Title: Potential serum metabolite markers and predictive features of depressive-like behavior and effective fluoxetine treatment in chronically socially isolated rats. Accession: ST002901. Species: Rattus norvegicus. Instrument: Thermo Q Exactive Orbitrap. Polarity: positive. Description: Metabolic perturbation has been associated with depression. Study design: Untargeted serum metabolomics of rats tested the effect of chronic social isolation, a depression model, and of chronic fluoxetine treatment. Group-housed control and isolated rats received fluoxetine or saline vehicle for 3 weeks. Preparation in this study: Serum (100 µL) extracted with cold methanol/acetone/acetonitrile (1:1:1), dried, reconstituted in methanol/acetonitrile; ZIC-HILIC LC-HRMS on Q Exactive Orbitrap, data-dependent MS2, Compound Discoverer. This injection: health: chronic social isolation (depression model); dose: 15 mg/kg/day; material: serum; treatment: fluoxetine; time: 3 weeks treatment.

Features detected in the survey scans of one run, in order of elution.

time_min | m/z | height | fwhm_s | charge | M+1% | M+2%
22.13 | 74.060 | 4.2e5 | 27 | - | - | -
22.13 | 84.057 | 4.1e5 | 13 | - | - | -
22.13 | 60.045 | 2.9e5 | 162 | - | - | -
22.13 | 77.070 | 3.9e4 | 653 | - | - | -
22.13 | 157.108 | 3.2e4 | 17 | - | - | -
22.13 | 83.080 | 3.1e4 | 80 | - | - | -
22.18 | 83.055 | 6.9e4 | 13 | - | - | -
22.24 | 83.040 | 3.8e4 | 69 | - | - | -
22.29 | 111.020 | 4.8e4 | 27 | - | - | -
22.29 | 143.958 | 4.0e4 | 27 | - | - | -
22.29 | 98.961 | 3.5e4 | 23 | - | - | -
22.29 | 132.531 | 2.4e4 | 23 | - | - | -
22.29 | 81.047 | 2.3e4 | 30 | - | - | -
22.35 | 139.988 | 1.2e6 | 23 | 1 | 4 | 39
22.35 | 184.985 | 8.7e5 | 27 | 1 | 6 | 40
22.35 | 199.001 | 7.7e5 | 23 | 1 | 6 | 40
22.35 | 181.014 | 7.5e5 | 23 | 1 | 5 | 37
22.35 | 226.012 | 3.8e5 | 23 | 1 | 9 | 40
22.35 | 182.022 | 7.7e4 | 23 | - | - | -
22.35 | 131.533 | 6.8e4 | 23 | - | - | -
22.35 | 143.981 | 6.2e4 | 23 | - | - | -
22.35 | 140.995 | 5.0e4 | 27 | - | - | -
22.35 | 188.978 | 4.7e4 | 23 | - | - | -
22.35 | 156.991 | 4.2e4 | 20 | - | - | -
22.35 | 157.974 | 4.1e4 | 23 | - | - | -
22.35 | 184.017 | 3.3e4 | 20 | - | - | -
22.35 | 215.983 | 3.2e4 | 27 | - | - | -
22.35 | 166.999 | 2.7e4 | 23 | - | - | -
22.35 | 112.018 | 2.6e4 | 20 | - | - | -
22.35 | 142.991 | 2.6e4 | 23 | - | - | -
22.35 | 230.005 | 2.3e4 | 20 | - | - | -
22.41 | 320.217 | 3.9e5 | 20 | 1 | 15 | -
22.41 | 83.052 | 6.8e4 | 23 | - | - | -
22.41 | 202.994 | 3.9e4 | 27 | - | - | -
22.41 | 255.972 | 2.3e4 | 23 | - | - | -
22.46 | 89.071 | 7.4e4 | 535 | - | - | -
22.46 | 222.148 | 2.3e4 | 469 | - | - | -
22.57 | 88.076 | 1.6e6 | 254 | - | - | -
22.57 | 88.112 | 2.4e5 | 367 | - | - | -
22.57 | 69.045 | 1.3e5 | 745 | - | - | -
